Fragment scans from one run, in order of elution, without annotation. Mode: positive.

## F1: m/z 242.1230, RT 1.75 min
# mz	Rel. Int.
242.1212	999
207.1374	25
176.0634	16
161.0187	18

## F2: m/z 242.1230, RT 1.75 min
# mz	Rel. Int.
225.1413	536
224.1528	999
214.2728	244
207.2068	383
200.2455	212
165.1707	89
164.1717	272
156.9424	144
153.0921	200
149.1643	72

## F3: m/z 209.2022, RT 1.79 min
# mz	Rel. Int.
191.4218	511
190.6778	67
182.2958	999
165.2821	45
153.2842	149
152.0815	424
151.1945	95
149.2045	650
124.1872	150
121.2054	234

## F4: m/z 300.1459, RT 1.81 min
# mz	Rel. Int.
300.1457	999
297.8521	10
291.1450	9
279.9133	10
274.1602	9
268.2647	9
257.8640	9
185.1090	9
146.0641	9
93.0628	9

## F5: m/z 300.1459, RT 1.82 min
# mz	Rel. Int.
283.2348	999
281.2542	279
268.3345	820
265.1878	65
259.1954	218
159.1371	114
89.1172	130
74.0266	70

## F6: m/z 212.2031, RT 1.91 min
# mz	Rel. Int.
195.1132	999
179.1130	46
171.1701	139
170.1651	97
141.0924	234
140.1854	82
127.0912	127
122.1441	49

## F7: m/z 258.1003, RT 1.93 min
# mz	Rel. Int.
258.0973	999
166.8305	21
166.0685	21
141.9680	18
123.8718	22
92.0124	20

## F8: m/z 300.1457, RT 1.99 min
# mz	Rel. Int.
300.1456	999
268.2629	10
213.9370	10
191.8177	8
163.8237	7
149.0600	8
129.9871	7
124.0858	7
91.0664	9

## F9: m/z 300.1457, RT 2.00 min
# mz	Rel. Int.
283.2139	999
282.1932	636
281.1740	72
268.3016	565
264.1579	72
255.0854	73
241.1756	194
237.0991	75
169.0580	92
102.1159	76

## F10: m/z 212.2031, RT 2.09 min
# mz	Rel. Int.
178.1552	235
170.1917	284
154.1083	480
136.0484	999
123.1665	401

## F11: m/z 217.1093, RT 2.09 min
# mz	Rel. Int.
199.1491	674
173.1946	999
158.1363	184
157.0907	92
155.0607	328
141.1485	90

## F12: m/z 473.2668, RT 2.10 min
# mz	Rel. Int.
466.1505	999
456.4125	450
408.0261	241
390.9267	521
385.2934	347
353.1127	263
321.1005	448
287.2845	399
271.2548	267
209.0018	290

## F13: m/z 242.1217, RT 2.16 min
# mz	Rel. Int.
225.1992	306
224.2680	999
207.2355	115
206.1972	346
197.1818	102
158.1465	260

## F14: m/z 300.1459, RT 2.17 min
# mz	Rel. Int.
300.1458	999
144.9969	8
106.9074	7

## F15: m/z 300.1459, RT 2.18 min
# mz	Rel. Int.
283.2908	999
282.3130	811
269.1922	442
199.1584	267
183.1067	169
94.9974	212

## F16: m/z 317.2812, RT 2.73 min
# mz	Rel. Int.
317.2809	256
256.2281	999
234.9180	50
128.9539	140

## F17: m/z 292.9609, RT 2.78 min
# mz	Rel. Int.
258.1107	50
237.1837	199
232.2493	41
215.9059	52
139.0495	60
132.9554	43
128.9610	999

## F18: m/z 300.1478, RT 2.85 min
# mz	Rel. Int.
283.1976	999
282.2892	148
268.3289	162
265.2057	59
229.1674	132
199.0851	81
186.1121	75
184.2267	86

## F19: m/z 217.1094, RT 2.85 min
# mz	Rel. Int.
199.9082	62
199.1574	999
186.0897	72
173.0983	700
154.9728	368
129.0536	71
111.1220	61
89.1107	60
85.0353	98

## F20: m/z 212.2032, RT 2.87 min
# mz	Rel. Int.
195.2275	280
194.2082	214
154.1259	69
153.1683	88
152.1393	603
150.1649	207
138.1646	239
99.0388	138
98.0812	94
72.0590	999

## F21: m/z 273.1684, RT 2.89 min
# mz	Rel. Int.
255.2177	999
231.2864	243
229.2806	276
228.2509	73
215.2190	867
137.1048	217
128.9756	513
125.0410	88
87.1185	254

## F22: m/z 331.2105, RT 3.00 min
# mz	Rel. Int.
331.2102	999
270.2080	57
198.0264	20
104.9934	22
98.9849	26

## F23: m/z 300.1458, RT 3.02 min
# mz	Rel. Int.
300.1454	999
271.7199	13
255.2171	25
254.2114	72
196.1877	9
154.9004	8
140.9870	9
122.0701	7
93.0112	8

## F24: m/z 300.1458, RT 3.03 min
# mz	Rel. Int.
284.0457	50
283.1104	999
282.3239	311
281.2964	161
268.2548	295
254.2874	842
227.0204	54
199.1784	113
185.0951	71
151.0723	57

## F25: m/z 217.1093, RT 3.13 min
# mz	Rel. Int.
200.1338	90
199.0569	854
175.9456	145
173.0708	864
168.1665	145
157.9973	104
157.0891	247
155.0651	999
142.1722	175
129.0158	116

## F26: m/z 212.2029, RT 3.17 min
# mz	Rel. Int.
203.2520	207
197.1801	355
166.1628	173
153.1371	999
142.1466	321
141.1806	542
97.0821	84

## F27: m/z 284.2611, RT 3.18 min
# mz	Rel. Int.
268.0992	73
267.2535	999
266.2014	923
249.1128	210
238.0222	147
224.0780	136
196.1801	55

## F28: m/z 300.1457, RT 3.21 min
# mz	Rel. Int.
300.1455	999
268.2667	10
255.2180	15
254.2121	83
252.2686	9
209.8183	9
142.9495	8

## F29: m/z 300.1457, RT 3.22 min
# mz	Rel. Int.
283.2166	509
282.3262	451
281.7038	238
257.9966	56
255.2787	204
254.2448	999
240.1188	54
239.1960	63
238.2352	103
215.1331	59

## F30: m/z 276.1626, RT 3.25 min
# mz	Rel. Int.
259.2757	110
218.1192	999
172.1628	125
170.8470	229
144.0516	68

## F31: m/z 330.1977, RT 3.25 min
# mz	Rel. Int.
330.1976	999
323.9880	26
298.1296	28
269.2679	14
262.9832	16
179.1342	13
106.0753	13
98.9843	15

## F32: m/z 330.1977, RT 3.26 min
# mz	Rel. Int.
313.2410	267
312.2906	687
298.2948	999
295.2057	84
268.2919	317
256.1370	125
254.0849	280
252.1063	95
181.0937	169
169.0955	94

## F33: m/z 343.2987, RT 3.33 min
# mz	Rel. Int.
343.2964	163
282.2436	999

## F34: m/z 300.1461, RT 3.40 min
# mz	Rel. Int.
283.2823	919
282.3270	999
269.2250	236
268.3107	874
254.2157	328
250.1892	146
238.2644	93
221.9420	124
190.1220	98
151.0808	178

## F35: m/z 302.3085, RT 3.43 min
# mz	Rel. Int.
285.2645	475
284.3556	999
274.1240	194
257.1881	150
221.0804	579
217.9727	134
196.2083	189
174.1951	314
132.8273	235
130.1010	158

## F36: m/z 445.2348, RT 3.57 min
# mz	Rel. Int.
436.8347	74
429.1441	999
428.3702	179
427.1366	154
409.3102	66
381.3412	66
372.0278	63
363.0349	223
341.1197	90
240.9323	203

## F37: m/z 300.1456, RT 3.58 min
# mz	Rel. Int.
283.2553	999
264.2667	132
258.2590	111
253.2956	116
240.1555	121
238.2700	594
237.1498	101
236.2658	132
199.2017	109
102.0970	439

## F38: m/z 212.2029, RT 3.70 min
# mz	Rel. Int.
194.1984	486
178.1835	73
170.9258	285
154.1803	110
150.1929	77
136.1085	530
127.1368	174
122.0838	107
72.0776	999

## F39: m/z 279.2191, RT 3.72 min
# mz	Rel. Int.
217.1565	107
205.1646	73
195.0815	999
177.1527	337
173.1216	415
151.1319	57
133.0291	264
129.1051	60
88.9932	344
85.1017	55

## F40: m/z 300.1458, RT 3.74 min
# mz	Rel. Int.
300.1455	999
268.2638	21
255.2151	16
255.0132	9
254.2132	66
229.2570	8
143.9604	10
138.9312	8
94.9461	8

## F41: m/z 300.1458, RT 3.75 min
# mz	Rel. Int.
283.3234	999
265.2328	263
264.2417	61
258.8596	109
255.2500	384
254.3025	603
225.1603	158
215.0300	50
156.2060	86

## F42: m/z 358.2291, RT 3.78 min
# mz	Rel. Int.
358.2292	999
324.0061	5
166.1412	5

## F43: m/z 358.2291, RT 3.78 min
# mz	Rel. Int.
342.3501	237
341.3383	338
340.3082	999
302.2599	227
297.3706	487
296.2917	241
274.2580	121
266.3055	291
265.2507	140
255.1904	149

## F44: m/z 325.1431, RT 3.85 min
# mz	Rel. Int.
325.1427	999
308.2584	35
142.9392	675

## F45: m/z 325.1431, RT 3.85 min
# mz	Rel. Int.
307.1062	481
293.3260	336
283.2036	181
267.0477	91
265.2634	74
243.0797	126
237.0332	190
208.0812	419
183.1101	78
142.9167	999

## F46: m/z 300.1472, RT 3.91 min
# mz	Rel. Int.
300.1454	999
269.3366	9
268.2644	17
248.8660	9
225.0540	9
198.8136	8
182.1874	8
121.9132	7

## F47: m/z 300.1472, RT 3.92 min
# mz	Rel. Int.
283.3063	999
268.2913	658
256.2593	397
239.9799	113
239.0430	287
238.2729	193
210.0784	168
175.1207	73
111.0531	118
109.1033	70

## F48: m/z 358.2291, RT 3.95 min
# mz	Rel. Int.
358.2289	999
338.3847	14
320.3383	14
296.2869	12
239.1517	14
230.9417	15
225.0136	15
102.9585	14
99.0829	13
92.9651	13

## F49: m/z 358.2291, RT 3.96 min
# mz	Rel. Int.
342.0824	319
341.2956	576
340.3221	999
317.2709	291
298.9921	250
295.7762	221
283.9941	375
282.2093	189
210.1389	213
185.2152	200

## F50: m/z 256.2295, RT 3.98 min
# mz	Rel. Int.
239.2361	106
238.2270	999
224.2099	61
172.1371	120
166.0590	68
156.1841	303
143.1257	75
109.0212	119
88.1214	390
66.9916	99

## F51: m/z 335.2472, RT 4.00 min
# mz	Rel. Int.
335.2473	272
299.2723	48
274.1944	999
238.2175	817

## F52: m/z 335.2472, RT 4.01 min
# mz	Rel. Int.
299.2868	153
274.2279	999
238.2390	130

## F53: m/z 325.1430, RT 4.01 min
# mz	Rel. Int.
307.2126	469
293.2927	69
280.3464	148
279.2589	87
266.0990	254
264.9415	73
239.0488	80
227.1960	102
162.1328	79
142.9037	999

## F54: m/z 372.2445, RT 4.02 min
# mz	Rel. Int.
356.0978	76
355.3743	204
354.4218	581
319.2158	114
311.2896	531
310.2654	999
260.1889	84
259.3069	201
242.2254	187
147.1347	100

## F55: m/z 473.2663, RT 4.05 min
# mz	Rel. Int.
456.2580	999
455.4351	291
441.2909	250
427.2815	231
415.2185	723
413.2163	621
412.2421	479
391.0162	320
357.1728	273
273.1887	364

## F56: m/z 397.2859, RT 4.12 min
# mz	Rel. Int.
379.4085	133
361.2885	70
339.2500	53
337.3065	61
316.3652	41
312.1114	48
271.1622	999
266.7260	74
177.2022	42

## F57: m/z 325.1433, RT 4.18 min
# mz	Rel. Int.
307.3297	345
306.1093	64
293.3279	82
290.2236	127
282.8112	70
281.1812	64
253.2940	191
237.1985	108
195.1805	76
143.0150	999

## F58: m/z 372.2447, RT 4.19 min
# mz	Rel. Int.
372.2447	999
355.7629	13
354.3408	14
323.9991	21
318.6748	14
183.7823	13
181.8468	14
171.9757	12
164.0683	15
158.1561	14

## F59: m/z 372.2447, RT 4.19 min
# mz	Rel. Int.
355.2989	228
354.3606	999
353.3511	79
336.2950	255
314.3479	105
283.2732	74
260.1521	107
259.1280	74
146.8468	88
111.0348	68

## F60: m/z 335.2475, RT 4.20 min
# mz	Rel. Int.
335.2479	202
299.2713	99
274.1945	982
238.2176	999

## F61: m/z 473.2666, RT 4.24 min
# mz	Rel. Int.
458.0663	374
456.4170	999
455.3824	370
415.3830	511
399.4770	360
391.2366	341
386.3102	394
385.2628	384
357.1122	475
355.3232	368

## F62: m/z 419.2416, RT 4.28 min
# mz	Rel. Int.
402.2067	365
401.3272	594
383.2441	305
378.1815	929
356.2677	321
346.1322	275
345.1338	342
275.1272	698
251.0646	262
127.1241	999

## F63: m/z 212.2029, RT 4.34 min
# mz	Rel. Int.
195.1659	180
194.1708	506
193.1118	366
178.9223	999
176.1737	166
155.1550	80
153.1757	246
141.0810	323
109.0926	47
86.0772	397

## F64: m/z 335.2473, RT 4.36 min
# mz	Rel. Int.
335.2470	202
299.2701	100
274.1942	999
238.2173	619

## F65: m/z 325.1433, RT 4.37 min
# mz	Rel. Int.
308.3702	150
307.2727	999
257.2646	111
231.1017	138
221.2490	195
213.0146	110
210.2071	149
183.1117	117
179.2250	185
142.9807	827

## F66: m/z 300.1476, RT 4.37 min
# mz	Rel. Int.
300.1454	999
283.0027	10
239.2209	34
238.2162	17
215.1126	9

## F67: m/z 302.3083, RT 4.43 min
# mz	Rel. Int.
285.2592	999
267.2061	319
260.3109	272
244.2686	198
243.0973	225
240.2775	573
230.2287	178
221.0969	289
187.1015	938
106.0909	177

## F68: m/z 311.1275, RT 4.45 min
# mz	Rel. Int.
311.1274	999
142.9391	937

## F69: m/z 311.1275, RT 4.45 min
# mz	Rel. Int.
294.1725	241
293.3143	999
275.2298	245
223.2374	131
177.2139	113
169.1003	175
151.0757	127
149.1155	357
142.8264	816
83.1192	224

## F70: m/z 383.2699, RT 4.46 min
# mz	Rel. Int.
365.3167	120
325.1597	277
271.2982	53
117.1351	999

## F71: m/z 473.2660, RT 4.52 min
# mz	Rel. Int.
457.0099	386
456.2267	999
441.3402	548
415.2969	383
413.3007	387
412.3739	533
387.3765	312
357.3278	276
260.2673	376
253.3189	315

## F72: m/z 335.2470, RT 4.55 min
# mz	Rel. Int.
335.2476	155
299.2701	58
274.1942	999
238.2174	278

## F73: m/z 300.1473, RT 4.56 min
# mz	Rel. Int.
300.1454	999
268.2644	9
239.2490	208
239.2203	22
238.2164	26
102.0911	13

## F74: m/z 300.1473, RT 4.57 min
# mz	Rel. Int.
283.2511	109
282.2648	112
239.2355	999

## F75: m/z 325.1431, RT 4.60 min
# mz	Rel. Int.
325.1426	724
264.2332	216
142.9389	999

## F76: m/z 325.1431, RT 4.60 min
# mz	Rel. Int.
308.2957	41
307.2885	256
297.3624	47
279.2368	98
264.3256	999
262.2703	42
211.1202	45
209.1744	53
142.8712	324

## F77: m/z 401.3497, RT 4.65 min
# mz	Rel. Int.
392.7867	271
384.3662	241
383.3135	184
381.2870	57
343.2613	999
340.3705	781
319.0470	87
300.0180	66
218.8754	607
195.0786	74

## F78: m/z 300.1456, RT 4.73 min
# mz	Rel. Int.
300.1455	999
239.2498	16
239.2223	20
144.9415	9
142.9162	7
106.0660	8
103.9546	7
98.9165	7
91.0347	7
90.0553	11

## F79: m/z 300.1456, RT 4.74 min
# mz	Rel. Int.
283.3040	454
282.3401	999
281.1986	51
270.3083	102
264.2953	50
258.1466	72
257.1469	62
224.7721	82

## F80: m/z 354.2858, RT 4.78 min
# mz	Rel. Int.
337.3816	131
175.1612	403
103.0909	999

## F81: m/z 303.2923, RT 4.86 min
# mz	Rel. Int.
242.2372	999
241.2589	816
240.2733	243

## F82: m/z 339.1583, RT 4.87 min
# mz	Rel. Int.
339.1584	921
142.9388	999

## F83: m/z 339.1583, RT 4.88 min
# mz	Rel. Int.
321.3885	999
307.1878	85
297.3360	98
279.1946	110
277.3108	68
276.3399	67
195.0888	88
191.2252	71
142.9254	538
97.0871	52

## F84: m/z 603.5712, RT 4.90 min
# mz	Rel. Int.
586.6300	298
585.7889	406
543.1965	250
521.1024	673
465.4365	999
401.8654	230
360.8247	261
302.3042	599
301.1720	235
227.2000	425

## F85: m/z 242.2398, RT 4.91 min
# mz	Rel. Int.
225.2196	325
224.2032	999
212.0028	43
207.2221	172
184.2169	141

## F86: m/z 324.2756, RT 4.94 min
# mz	Rel. Int.
263.2180	999
262.2149	135
142.9389	813

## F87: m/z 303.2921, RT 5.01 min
# mz	Rel. Int.
242.2427	328
241.2555	999
240.2738	192

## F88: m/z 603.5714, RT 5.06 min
# mz	Rel. Int.
529.3947	66
502.4511	67
323.3637	114
303.2177	434
302.2631	999
301.2598	572
265.2344	80
241.2824	83
240.1858	99

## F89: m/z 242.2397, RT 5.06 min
# mz	Rel. Int.
213.2310	505
185.0779	83
184.1574	999
183.2353	201
95.1020	274
85.9855	65

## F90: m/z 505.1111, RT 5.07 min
# mz	Rel. Int.
488.3970	601
487.4172	999
486.6990	308
460.9768	144
445.1653	249
425.0749	105
402.4723	81
371.2941	107
266.3189	137
261.0672	84

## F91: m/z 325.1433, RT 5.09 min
# mz	Rel. Int.
307.3372	48
264.2676	389
263.2316	999
262.3040	245
142.8952	218

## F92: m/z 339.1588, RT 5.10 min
# mz	Rel. Int.
322.3649	135
321.3833	389
303.3618	101
302.3437	95
278.3138	999
265.2659	259
247.3048	98
195.0426	89
151.1710	74
142.8657	624

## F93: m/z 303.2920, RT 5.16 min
# mz	Rel. Int.
242.2393	999
241.2365	360
240.2332	145
156.9650	61

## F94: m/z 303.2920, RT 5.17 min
# mz	Rel. Int.
242.2823	645
241.2870	999
240.2790	235

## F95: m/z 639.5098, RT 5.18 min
# mz	Rel. Int.
639.5110	575
622.4778	350
609.1396	397
604.4943	332
581.2584	386
565.0848	378
457.0589	999
443.1554	358
339.3698	418
301.1888	714

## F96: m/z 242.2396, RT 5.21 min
# mz	Rel. Int.
242.2393	367
242.1763	16
242.1214	148
242.0878	14
241.2839	8
241.2720	10
241.2365	999

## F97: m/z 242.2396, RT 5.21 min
# mz	Rel. Int.
225.1273	661
224.0991	999
213.2517	150
206.1560	141
182.0877	288
82.0372	99
71.0133	70

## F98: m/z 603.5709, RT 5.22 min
# mz	Rel. Int.
586.5273	215
585.3113	173
559.2521	88
543.8463	127
523.3356	150
521.2418	224
465.5026	999
463.5069	87
421.2495	135
301.2236	90

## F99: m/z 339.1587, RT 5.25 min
# mz	Rel. Int.
322.3668	62
321.3192	239
303.3219	121
302.3195	41
285.2776	75
197.0921	42
142.9098	999
128.0415	45

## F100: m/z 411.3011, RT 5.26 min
# mz	Rel. Int.
394.3621	53
393.2981	106
369.0510	85
353.2656	156
351.2802	116
271.2327	67
117.0982	999

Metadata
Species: Homo sapiens
MS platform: LTQ Orbitrap Velos
Sample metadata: material: cells; treatment: viral protein orf6 plasmid; strain: HEK293T; time: 48 h
Data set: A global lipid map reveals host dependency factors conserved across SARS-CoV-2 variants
